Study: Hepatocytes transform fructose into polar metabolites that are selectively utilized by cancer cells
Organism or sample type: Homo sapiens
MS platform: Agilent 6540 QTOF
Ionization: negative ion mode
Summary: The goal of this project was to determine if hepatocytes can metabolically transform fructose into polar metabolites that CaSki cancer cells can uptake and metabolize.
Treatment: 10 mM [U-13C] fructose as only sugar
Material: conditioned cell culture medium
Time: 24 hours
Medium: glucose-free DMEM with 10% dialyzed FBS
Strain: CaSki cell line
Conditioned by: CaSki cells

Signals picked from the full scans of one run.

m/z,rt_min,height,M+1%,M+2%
96.961,11.82,1.5e5,1,6
448.892,11.82,3.7e4,5,9
196.929,11.82,3.4e4,2,4
156.948,11.82,9.6e3,-,-
702.855,11.82,7.4e3,8,-
611.150,11.82,3.9e3,37,49
1054.786,11.82,3.1e3,22,18
624.858,11.82,2.8e3,-,-
370.895,11.82,2.4e3,-,-
294.907,11.82,2.2e3,-,-
878.821,11.84,4.1e3,-,-
214.941,11.84,2.0e3,20,-
550.839,11.84,1.9e3,-,-
392.881,11.86,3.4e3,-,-
234.927,11.86,2.7e3,-,-
176.920,11.86,2.5e3,-,-
214.942,11.87,2.0e3,20,-
350.925,11.89,1.6e5,3,3
252.941,11.89,2.2e3,-,-
372.905,11.91,3.7e3,-,-
173.011,11.92,3.3e3,22,-
526.890,11.94,4.1e4,-,-
288.986,11.94,7.4e3,12,-
548.871,11.96,2.5e3,-,-
527.893,12.07,2.3e3,-,-
726.803,12.27,2.0e3,-,-
194.032,12.39,2.8e3,-,-
366.988,12.41,9.8e3,13,12
193.028,12.41,7.6e3,-,-
612.763,12.67,3.4e3,29,46
161.011,12.71,1.9e3,-,-
191.022,12.72,1.3e5,8,-
117.017,12.77,2.0e3,-,-
344.983,12.81,3.5e3,-,-
248.028,12.82,2.4e3,-,-
116.984,12.86,5.8e3,-,-
294.988,12.92,4.2e3,13,-
188.986,13.17,5.0e3,-,-
207.017,13.31,1.1e4,-,-
133.016,13.44,7.9e3,-,-
177.006,13.52,1.3e4,8,-
403.837,13.61,2.7e3,-,-
430.292,13.62,2.3e3,-,-
351.314,13.66,8.8e3,-,-
342.310,13.69,3.0e3,-,-
112.938,13.77,8.0e4,-,-
288.905,13.77,3.2e4,3,12
304.968,13.77,1.0e4,9,17
114.935,13.77,7.8e3,-,-
226.885,13.77,4.2e3,-,-
284.939,13.77,3.7e3,-,-
210.912,13.77,3.2e3,-,-
144.911,13.77,2.0e3,-,-
320.967,13.77,2.0e3,-,-
320.963,13.79,2.3e3,-,-
350.316,13.87,2.0e3,-,-
403.834,13.92,2.5e3,-,-
288.981,13.94,4.0e3,-,-
196.978,14.21,5.7e3,-,-
366.987,14.21,3.4e3,-,-
274.896,14.24,2.0e3,-,-
344.981,14.27,3.1e3,-,-
212.975,14.31,2.4e3,-,-
131.085,14.36,2.0e3,-,-
196.941,14.59,1.9e3,-,-
274.898,14.74,2.1e3,-,-
238.895,14.81,1.5e4,-,-
238.981,14.82,3.9e3,-,-
272.929,14.97,1.0e4,-,-
175.963,14.99,2.1e3,-,-
274.895,15.04,2.3e3,-,-
318.861,15.24,2.1e3,-,-
145.100,15.31,9.0e3,12,-
191.022,15.32,7.9e4,7,2
244.989,15.51,2.5e3,-,-
274.889,15.64,2.1e3,-,-
286.975,15.74,3.4e3,-,-
268.997,15.81,2.3e3,-,-
366.987,16.06,3.1e3,-,-
272.929,16.12,1.0e4,4,-
274.893,16.44,2.3e3,-,-
324.982,16.64,2.1e3,-,-
324.981,17.12,2.2e3,-,-
338.975,17.36,2.1e3,-,-
249.978,17.44,5.6e3,-,-
562.879,17.47,5.3e3,-,-
234.931,17.49,2.6e3,-,-
560.880,17.51,1.1e4,-,-
330.911,17.52,2.0e3,-,-
328.909,17.57,2.6e3,-,-
252.938,17.64,2.4e3,-,-
234.928,17.69,2.9e3,-,-
235.957,18.07,1.9e3,-,-
61.988,18.25,9.3e3,-,-
293.180,18.44,5.6e3,23,-
172.963,18.59,2.1e3,-,-
244.989,18.75,3.2e3,-,-
72.994,18.95,3.2e3,-,-
394.980,19.14,3.0e3,-,-
328.910,19.27,2.3e3,-,-
